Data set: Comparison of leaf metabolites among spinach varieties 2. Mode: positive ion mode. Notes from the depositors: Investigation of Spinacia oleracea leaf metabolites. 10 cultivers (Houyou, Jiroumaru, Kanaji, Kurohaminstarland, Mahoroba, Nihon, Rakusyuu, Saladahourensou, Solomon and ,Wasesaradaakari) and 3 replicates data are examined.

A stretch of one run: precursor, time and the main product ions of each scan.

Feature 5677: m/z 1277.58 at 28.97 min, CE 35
685.19; 100

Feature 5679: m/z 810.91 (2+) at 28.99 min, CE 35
736.60; 100 | 680.07; 46 | 1164.53; 17 | 788.04; 15 | 722.66; 14 | 737.44; 10 | 666.51; 8 | 1065.48; 8 | 1165.52; 8 | 665.83; 7 | 1221.56; 6 | 727.71; 6 | 793.55; 5 | 680.95; 5 | 994.50; 5 | 792.88; 4 | 801.74; 4 | 1066.55; 4 | 308.18; 3 | 1222.70; 3 | 995.53; 2 | 788.97; 2

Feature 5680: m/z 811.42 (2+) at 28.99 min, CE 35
736.73; 100 | 680.53; 42 | 737.48; 30 | 788.26; 18 | 679.85; 18 | 1165.53; 16 | 1164.51; 13 | 722.75; 13 | 666.18; 12 | 793.71; 7 | 1222.59; 7 | 1066.45; 7 | 802.05; 6 | 789.17; 6 | 1166.58; 6 | 1221.61; 5 | 1065.56; 5 | 666.94; 4 | 727.82; 4 | 995.51; 3 | 728.81; 2 | 723.54; 2

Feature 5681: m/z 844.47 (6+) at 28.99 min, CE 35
895.26; 100 | 814.48; 76 | 742.02; 56 | 1085.95; 55 | 991.76; 50 | 1085.21; 24 | 685.44; 23 | 877.66; 21 | 972.78; 21 | 1193.19; 19 | 903.53; 14 | 732.99; 14 | 992.53; 14 | 790.89; 10 | 676.48; 9 | 715.13; 9 | 923.46; 9 | 1072.37; 9 | 896.07; 8 | 987.74; 8 | 602.65; 8 | 911.22; 8

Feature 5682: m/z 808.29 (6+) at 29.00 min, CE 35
1012.96; 100 | 760.03; 65 | 919.46; 36 | 903.79; 29 | 741.96; 28 | 840.80; 27 | 918.85; 20 | 846.85; 16 | 847.55; 13 | 685.36; 12 | 1120.38; 12 | 767.41; 10 | 900.13; 10 | 686.02; 9 | 1121.09; 8 | 602.89; 7 | 838.28; 7 | 869.29; 6 | 790.45; 6 | 733.00; 6 | 842.29; 5 | 988.18; 5

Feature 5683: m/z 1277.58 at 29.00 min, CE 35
1095.75; 100 | 1258.81; 36

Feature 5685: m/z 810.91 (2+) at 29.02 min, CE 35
736.36; 100 | 737.02; 74 | 680.09; 66 | 788.08; 32 | 1164.55; 25 | 722.72; 15 | 793.27; 13 | 665.85; 11 | 1221.57; 11 | 1165.60; 11 | 1065.55; 11 | 666.50; 9 | 727.84; 8 | 681.03; 7 | 801.73; 7 | 994.38; 6 | 1066.55; 5 | 1222.59; 5 | 793.94; 5 | 788.98; 5 | 538.38; 3 | 1166.70; 3

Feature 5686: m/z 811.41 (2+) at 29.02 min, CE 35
736.78; 100 | 680.52; 48 | 737.49; 40 | 788.28; 21 | 679.85; 20 | 1165.58; 17 | 666.12; 13 | 1164.58; 12 | 722.85; 9 | 1222.63; 8 | 789.02; 8 | 793.86; 6 | 1065.57; 6 | 1066.55; 6 | 723.54; 6 | 681.43; 6 | 1166.63; 5 | 728.51; 5 | 801.79; 5 | 1221.63; 5 | 802.52; 4 | 994.48; 4

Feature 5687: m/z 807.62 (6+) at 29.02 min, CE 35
1012.98; 100 | 760.02; 60 | 741.99; 24 | 847.10; 22 | 919.00; 21 | 840.90; 20 | 903.76; 18 | 1120.59; 17 | 919.61; 15 | 900.18; 14 | 685.56; 11 | 602.71; 10 | 696.50; 6 | 987.66; 6 | 733.08; 6 | 868.97; 6 | 767.22; 5 | 742.88; 5 | 837.97; 5 | 956.64; 5 | 791.09; 5 | 788.14; 4

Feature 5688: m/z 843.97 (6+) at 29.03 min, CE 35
1085.65; 100 | 895.29; 93 | 814.46; 86 | 742.04; 54 | 991.95; 52 | 972.79; 22 | 903.58; 19 | 910.95; 15 | 923.40; 14 | 1193.12; 14 | 685.27; 14 | 733.09; 13 | 877.71; 12 | 676.46; 12 | 951.71; 12 | 1029.49; 11 | 1194.04; 11 | 686.03; 10 | 1072.33; 10 | 715.15; 9 | 602.66; 7 | 791.24; 7

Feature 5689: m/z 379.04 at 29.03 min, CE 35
311.01; 100 | 310.01; 30

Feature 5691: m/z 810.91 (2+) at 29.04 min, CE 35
736.28; 100 | 736.90; 81 | 680.54; 56 | 679.86; 45 | 788.05; 35 | 1164.50; 30 | 722.65; 25 | 1165.56; 17 | 737.53; 15 | 1221.66; 14 | 1065.51; 14 | 793.73; 14 | 666.54; 13 | 665.79; 10 | 994.53; 10 | 308.27; 10 | 801.73; 8 | 727.71; 8 | 1066.52; 6 | 1222.58; 6 | 788.83; 6 | 538.32; 5

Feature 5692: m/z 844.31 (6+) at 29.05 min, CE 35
1085.56; 100 | 895.30; 78 | 814.40; 63 | 741.98; 50 | 991.69; 48 | 685.45; 26 | 972.69; 19 | 1193.32; 13 | 894.59; 12 | 923.67; 12 | 903.36; 10 | 904.19; 10 | 877.69; 10 | 790.74; 10 | 1072.88; 10 | 815.11; 8 | 952.13; 8 | 732.96; 8 | 676.45; 8 | 951.51; 7 | 947.43; 7 | 1123.47; 7

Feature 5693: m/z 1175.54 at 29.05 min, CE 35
1081.59; 100

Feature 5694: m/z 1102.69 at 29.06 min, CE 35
665.25; 100 | 666.32; 82 | 1084.71; 49 | 647.30; 27 | 648.31; 23 | 486.38; 22 | 485.34; 21 | 1044.49; 18 | 892.38; 16 | 607.27; 14 | 1083.67; 14 | 893.38; 11 | 1043.34; 11 | 971.48; 10 | 339.32; 8 | 487.35; 6 | 608.36; 5 | 505.38; 5 | 391.27; 4 | 536.45; 4 | 1074.02; 4 | 504.21; 4

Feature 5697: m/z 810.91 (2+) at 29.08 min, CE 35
736.57; 100 | 679.91; 35 | 680.52; 26 | 788.03; 18 | 1164.55; 16 | 737.42; 12 | 666.10; 11 | 1165.60; 11 | 722.35; 9 | 723.11; 9 | 1221.62; 9 | 1065.41; 8 | 793.14; 7 | 794.12; 4 | 994.41; 4 | 801.63; 4 | 1066.56; 4 | 1166.68; 3 | 788.98; 3 | 1222.62; 3 | 456.24; 3 | 667.01; 2

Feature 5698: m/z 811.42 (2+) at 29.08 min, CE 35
736.63; 100 | 680.56; 35 | 679.78; 27 | 737.48; 24 | 788.16; 24 | 666.12; 16 | 1165.55; 14 | 1164.59; 14 | 723.14; 9 | 793.72; 9 | 1066.51; 8 | 801.77; 7 | 789.11; 6 | 1065.47; 6 | 727.81; 6 | 722.37; 6 | 1221.57; 6 | 1222.63; 5 | 994.44; 4 | 308.18; 4 | 1166.54; 3 | 995.56; 3

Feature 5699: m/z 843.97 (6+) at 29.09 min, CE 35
895.28; 100 | 814.46; 90 | 1085.80; 88 | 992.18; 50 | 972.89; 30 | 741.77; 28 | 742.59; 28 | 877.81; 26 | 923.60; 23 | 685.43; 20 | 991.46; 19 | 1193.61; 19 | 903.57; 18 | 790.92; 16 | 951.78; 15 | 910.76; 15 | 1072.85; 13 | 733.16; 12 | 1029.85; 10 | 1085.12; 10 | 715.41; 9 | 696.47; 8

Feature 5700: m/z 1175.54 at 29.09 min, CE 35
1081.51; 100

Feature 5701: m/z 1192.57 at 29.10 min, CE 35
1087.24; 100 | 1130.81; 32 | 1096.22; 19

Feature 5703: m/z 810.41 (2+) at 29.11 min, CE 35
736.30; 100 | 736.99; 89 | 679.86; 57 | 680.52; 40 | 788.13; 35 | 1164.60; 29 | 722.66; 24 | 666.08; 22 | 1165.59; 17 | 1065.52; 14 | 1221.50; 13 | 793.23; 11 | 994.58; 9 | 801.61; 8 | 728.16; 7 | 1222.53; 6 | 1066.47; 5 | 456.22; 5 | 308.17; 4 | 793.93; 4 | 789.01; 4 | 723.55; 3

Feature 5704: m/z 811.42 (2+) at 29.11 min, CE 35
736.70; 100 | 680.22; 46 | 737.50; 31 | 788.32; 18 | 723.05; 16 | 1165.48; 15 | 680.93; 10 | 666.56; 10 | 1164.61; 10 | 793.97; 8 | 1066.46; 7 | 789.08; 6 | 1222.58; 6 | 1166.59; 5 | 1065.45; 5 | 1221.62; 4 | 994.58; 4 | 793.35; 4 | 727.77; 3 | 801.68; 3 | 995.48; 3 | 609.19; 3

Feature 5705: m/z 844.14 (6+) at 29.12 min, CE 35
895.23; 100 | 1085.55; 74 | 814.39; 73 | 991.88; 57 | 741.97; 39 | 685.52; 26 | 877.75; 21 | 903.70; 21 | 951.71; 21 | 923.48; 21 | 972.83; 20 | 1193.25; 14 | 790.67; 12 | 715.24; 11 | 602.77; 9 | 677.57; 8 | 733.19; 8 | 742.77; 7 | 910.74; 7 | 676.56; 7 | 1072.81; 6 | 1029.63; 6

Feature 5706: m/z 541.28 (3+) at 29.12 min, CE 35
736.77; 100 | 491.55; 13 | 509.88; 9 | 737.40; 7 | 525.90; 7 | 498.13; 4 | 680.26; 4 | 626.38; 2

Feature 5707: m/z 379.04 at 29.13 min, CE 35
311.00; 100 | 309.99; 31

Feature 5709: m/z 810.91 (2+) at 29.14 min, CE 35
736.41; 100 | 680.17; 87 | 737.08; 69 | 1164.57; 25 | 788.14; 24 | 666.07; 22 | 722.57; 19 | 793.20; 12 | 1165.61; 12 | 1221.55; 11 | 1065.47; 10 | 727.72; 9 | 994.43; 6 | 801.68; 6 | 1066.53; 5 | 1222.66; 5 | 308.27; 4 | 788.94; 4 | 538.36; 3 | 728.38; 3 | 456.32; 3 | 794.07; 3

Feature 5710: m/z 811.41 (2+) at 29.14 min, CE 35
737.12; 100 | 680.19; 64 | 736.39; 47 | 788.53; 24 | 1165.58; 20 | 1164.52; 17 | 722.73; 15 | 793.58; 14 | 666.73; 14 | 681.11; 13 | 1065.44; 9 | 1066.53; 8 | 801.76; 8 | 665.93; 7 | 1221.61; 7 | 787.88; 6 | 1222.63; 6 | 1166.56; 5 | 994.49; 4 | 728.59; 4 | 727.77; 4 | 1223.65; 3

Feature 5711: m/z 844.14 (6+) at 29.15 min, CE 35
1085.66; 100 | 814.48; 94 | 895.43; 73 | 991.79; 51 | 741.80; 33 | 923.48; 22 | 903.60; 21 | 685.32; 21 | 742.40; 18 | 972.82; 17 | 910.74; 16 | 676.52; 14 | 877.71; 13 | 715.41; 13 | 1193.35; 12 | 951.69; 12 | 686.02; 11 | 628.73; 10 | 733.00; 9 | 677.43; 9 | 729.92; 9 | 987.36; 8

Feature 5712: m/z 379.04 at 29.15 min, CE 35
311.03; 100 | 310.01; 29

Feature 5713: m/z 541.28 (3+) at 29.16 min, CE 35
736.79; 100 | 737.45; 18 | 491.65; 17 | 510.01; 7 | 525.89; 6 | 680.54; 6 | 583.11; 3

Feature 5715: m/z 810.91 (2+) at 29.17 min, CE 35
736.62; 100 | 680.07; 49 | 1164.63; 18 | 722.72; 15 | 737.50; 14 | 666.10; 12 | 788.67; 11 | 793.59; 10 | 1165.59; 9 | 787.88; 8 | 1065.52; 7 | 1221.54; 6 | 680.95; 5 | 1222.61; 4 | 994.46; 4 | 666.98; 4 | 801.88; 4 | 456.35; 3 | 727.65; 3 | 1066.51; 3 | 728.38; 3 | 671.86; 3

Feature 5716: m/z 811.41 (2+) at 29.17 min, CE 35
736.66; 100 | 680.57; 39 | 737.48; 28 | 679.78; 18 | 1165.50; 16 | 788.54; 15 | 1164.49; 12 | 722.70; 11 | 666.15; 11 | 787.82; 8 | 801.97; 8 | 1066.53; 7 | 794.12; 7 | 728.05; 7 | 1222.60; 6 | 793.25; 5 | 1065.51; 5 | 1221.62; 5 | 994.45; 4 | 1166.67; 4 | 723.38; 4 | 308.25; 3

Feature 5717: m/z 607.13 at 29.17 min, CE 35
359.18; 100 | 395.27; 7

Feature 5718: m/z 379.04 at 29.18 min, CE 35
311.00; 100 | 310.00; 29

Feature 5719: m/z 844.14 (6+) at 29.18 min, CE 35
1085.52; 100 | 895.20; 89 | 814.39; 76 | 991.76; 57 | 741.94; 55 | 903.61; 19 | 972.51; 17 | 1193.22; 17 | 951.74; 15 | 877.68; 15 | 685.30; 14 | 910.75; 13 | 1072.26; 13 | 923.41; 12 | 790.53; 9 | 676.35; 9 | 987.63; 7 | 733.66; 7 | 732.80; 6 | 1123.09; 6 | 947.49; 6 | 1053.31; 6

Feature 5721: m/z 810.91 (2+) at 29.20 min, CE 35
736.61; 100 | 680.05; 48 | 788.07; 17 | 1164.56; 15 | 666.06; 11 | 722.65; 11 | 737.48; 10 | 793.19; 9 | 680.94; 7 | 1165.52; 7 | 1065.45; 7 | 1221.57; 6 | 727.77; 5 | 793.95; 5 | 994.37; 4 | 1066.48; 4 | 801.73; 4 | 995.48; 3 | 308.26; 3 | 1222.58; 3 | 788.89; 3 | 555.30; 2

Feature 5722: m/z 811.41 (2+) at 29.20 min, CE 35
736.83; 100 | 680.41; 61 | 737.52; 28 | 1165.55; 21 | 788.39; 21 | 723.06; 17 | 666.16; 10 | 793.65; 9 | 1164.54; 9 | 1222.52; 8 | 728.26; 7 | 789.13; 7 | 1066.48; 5 | 802.11; 5 | 1166.53; 5 | 666.87; 4 | 1065.62; 4 | 995.64; 4 | 456.32; 3 | 994.71; 3 | 1223.62; 3 | 681.40; 3

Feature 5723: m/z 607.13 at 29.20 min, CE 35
359.19; 100 | 395.20; 10

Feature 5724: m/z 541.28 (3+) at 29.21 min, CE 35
736.78; 100 | 491.53; 15 | 737.55; 10 | 509.83; 8 | 680.35; 5 | 526.09; 3 | 525.48; 3 | 497.94; 3

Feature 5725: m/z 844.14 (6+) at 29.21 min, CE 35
1085.60; 100 | 895.32; 77 | 814.40; 65 | 991.82; 50 | 741.75; 36 | 877.78; 22 | 903.60; 22 | 1193.39; 21 | 972.84; 21 | 951.61; 18 | 742.50; 17 | 910.71; 13 | 685.84; 10 | 987.61; 9 | 685.24; 8 | 732.81; 8 | 1123.24; 8 | 1072.26; 7 | 923.70; 7 | 791.12; 7 | 677.44; 6 | 628.85; 6

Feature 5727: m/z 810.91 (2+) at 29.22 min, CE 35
736.61; 100 | 680.07; 48 | 1164.57; 15 | 788.14; 15 | 666.07; 12 | 737.43; 10 | 1065.52; 9 | 722.72; 9 | 1165.61; 9 | 793.64; 9 | 801.69; 7 | 1221.56; 6 | 680.98; 6 | 792.86; 4 | 1222.69; 3 | 994.44; 3 | 727.69; 3 | 308.28; 3 | 788.96; 3 | 1066.55; 3

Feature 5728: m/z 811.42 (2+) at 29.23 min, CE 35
736.74; 100 | 680.32; 60 | 737.52; 25 | 788.34; 19 | 1165.54; 16 | 722.74; 13 | 666.27; 11 | 1164.54; 11 | 793.71; 8 | 802.02; 7 | 1065.70; 7 | 1066.59; 6 | 1222.59; 6 | 1221.66; 4 | 789.12; 4 | 1166.56; 4 | 727.86; 4 | 723.58; 4 | 995.50; 4 | 667.06; 3 | 794.45; 3 | 994.47; 2

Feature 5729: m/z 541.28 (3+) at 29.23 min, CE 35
736.80; 100 | 737.44; 14 | 509.95; 13 | 491.62; 12 | 498.31; 5 | 680.25; 5 | 526.06; 5 | 525.43; 2

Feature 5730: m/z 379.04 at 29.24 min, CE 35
311.01; 100 | 310.16; 42

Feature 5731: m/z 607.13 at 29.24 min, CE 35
359.14; 100 | 395.30; 16

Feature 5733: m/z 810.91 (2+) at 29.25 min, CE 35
736.57; 100 | 680.08; 50 | 1164.54; 16 | 787.83; 15 | 722.63; 14 | 666.10; 13 | 788.64; 11 | 737.43; 11 | 1165.44; 10 | 793.20; 9 | 1221.55; 7 | 1065.44; 7 | 680.96; 7 | 994.39; 5 | 727.90; 5 | 801.83; 4 | 1222.63; 4 | 794.10; 3 | 308.16; 3 | 1066.49; 2 | 1166.51; 2

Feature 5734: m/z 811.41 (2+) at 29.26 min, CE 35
736.80; 100 | 680.24; 53 | 1165.62; 25 | 737.48; 24 | 788.38; 19 | 681.07; 17 | 722.99; 15 | 1164.71; 11 | 1222.63; 10 | 666.59; 10 | 793.53; 10 | 728.15; 7 | 1066.59; 7 | 802.05; 7 | 1166.67; 6 | 738.12; 5 | 789.15; 4 | 1221.70; 4 | 672.06; 3 | 995.46; 3 | 994.50; 2 | 1223.62; 2

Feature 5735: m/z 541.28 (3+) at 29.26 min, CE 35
736.76; 100 | 491.52; 16 | 737.52; 10 | 525.97; 9 | 510.13; 7 | 680.48; 4 | 498.07; 3 | 509.46; 3 | 583.05; 3

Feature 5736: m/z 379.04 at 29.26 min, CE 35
310.98; 100 | 309.97; 31

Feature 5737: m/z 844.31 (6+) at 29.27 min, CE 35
814.60; 100 | 895.34; 97 | 1085.72; 96 | 741.94; 54 | 992.07; 39 | 903.61; 34 | 685.54; 32 | 972.78; 21 | 1193.17; 17 | 923.37; 15 | 951.78; 14 | 910.51; 14 | 877.72; 14 | 733.04; 12 | 991.43; 12 | 790.71; 11 | 987.65; 10 | 947.61; 9 | 1072.73; 8 | 1482.81; 8 | 1123.39; 8 | 1085.10; 7

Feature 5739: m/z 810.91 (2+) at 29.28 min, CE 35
736.56; 100 | 680.15; 51 | 788.11; 19 | 1164.52; 16 | 666.09; 12 | 793.17; 10 | 737.48; 9 | 1165.52; 8 | 1221.54; 8 | 1065.44; 6 | 722.97; 5 | 1222.49; 5 | 722.36; 5 | 727.71; 5 | 801.81; 4 | 793.95; 3 | 994.38; 3 | 1066.58; 3 | 308.28; 3 | 1166.76; 2 | 995.52; 2

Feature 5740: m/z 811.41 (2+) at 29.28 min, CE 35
736.69; 100 | 680.22; 54 | 737.51; 36 | 788.23; 22 | 1165.56; 18 | 723.02; 15 | 680.98; 15 | 1164.57; 13 | 666.51; 10 | 789.07; 9 | 801.88; 8 | 1166.58; 7 | 793.30; 7 | 1222.59; 7 | 1065.50; 6 | 794.00; 5 | 727.74; 5 | 1066.42; 5 | 728.62; 4 | 665.79; 4 | 1221.61; 4 | 308.27; 3

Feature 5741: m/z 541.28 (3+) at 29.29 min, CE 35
736.79; 100 | 737.46; 16 | 491.54; 14 | 509.96; 9 | 526.07; 7 | 498.03; 5 | 583.02; 4 | 680.13; 3

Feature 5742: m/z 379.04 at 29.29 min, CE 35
311.05; 100 | 310.12; 38

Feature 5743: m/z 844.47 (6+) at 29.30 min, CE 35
1085.62; 100 | 895.33; 95 | 814.48; 88 | 991.85; 63 | 742.00; 50 | 903.66; 23 | 685.47; 20 | 972.61; 17 | 923.65; 16 | 877.95; 16 | 790.84; 14 | 1193.32; 14 | 733.63; 13 | 1072.37; 11 | 951.75; 10 | 910.81; 10 | 987.51; 8 | 628.74; 8 | 671.74; 7 | 1123.02; 6 | 742.95; 6 | 676.23; 6

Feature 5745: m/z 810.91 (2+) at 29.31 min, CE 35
736.58; 100 | 680.14; 60 | 1164.54; 17 | 788.16; 17 | 666.11; 16 | 722.62; 13 | 737.39; 12 | 1165.53; 9 | 793.23; 9 | 1221.64; 8 | 1065.52; 7 | 727.66; 5 | 801.72; 5 | 994.41; 4 | 1222.61; 4 | 1066.59; 4 | 308.17; 3 | 1166.67; 3 | 789.10; 3 | 728.35; 2 | 794.21; 2

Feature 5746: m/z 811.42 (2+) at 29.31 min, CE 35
736.80; 100 | 680.29; 62 | 737.54; 30 | 788.58; 24 | 1165.56; 17 | 666.23; 15 | 681.11; 14 | 722.69; 11 | 793.99; 10 | 723.31; 9 | 1066.45; 9 | 1164.62; 8 | 1065.50; 8 | 802.14; 8 | 1222.55; 8 | 728.17; 7 | 1166.51; 5 | 793.28; 4 | 1221.67; 4 | 1223.64; 4 | 995.50; 3 | 1067.55; 3

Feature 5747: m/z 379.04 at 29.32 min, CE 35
310.97; 100 | 309.98; 30

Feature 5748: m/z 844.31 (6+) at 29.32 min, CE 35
1085.54; 100 | 814.44; 96 | 895.19; 91 | 991.76; 52 | 741.79; 34 | 972.76; 30 | 732.98; 21 | 685.30; 21 | 1193.28; 19 | 923.57; 17 | 951.66; 17 | 903.75; 16 | 790.70; 15 | 742.47; 14 | 1072.34; 12 | 877.69; 11 | 987.75; 11 | 602.68; 9 | 677.52; 9 | 910.73; 9 | 896.36; 9 | 715.35; 8

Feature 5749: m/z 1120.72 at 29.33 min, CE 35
990.06; 100 | 1093.77; 83 | 570.21; 31 | 805.09; 30 | 529.26; 20 | 1092.20; 15 | 992.52; 14 | 834.11; 14 | 784.78; 13 | 890.01; 11 | 963.55; 9 | 1018.74; 4 | 765.61; 4 | 976.30; 2
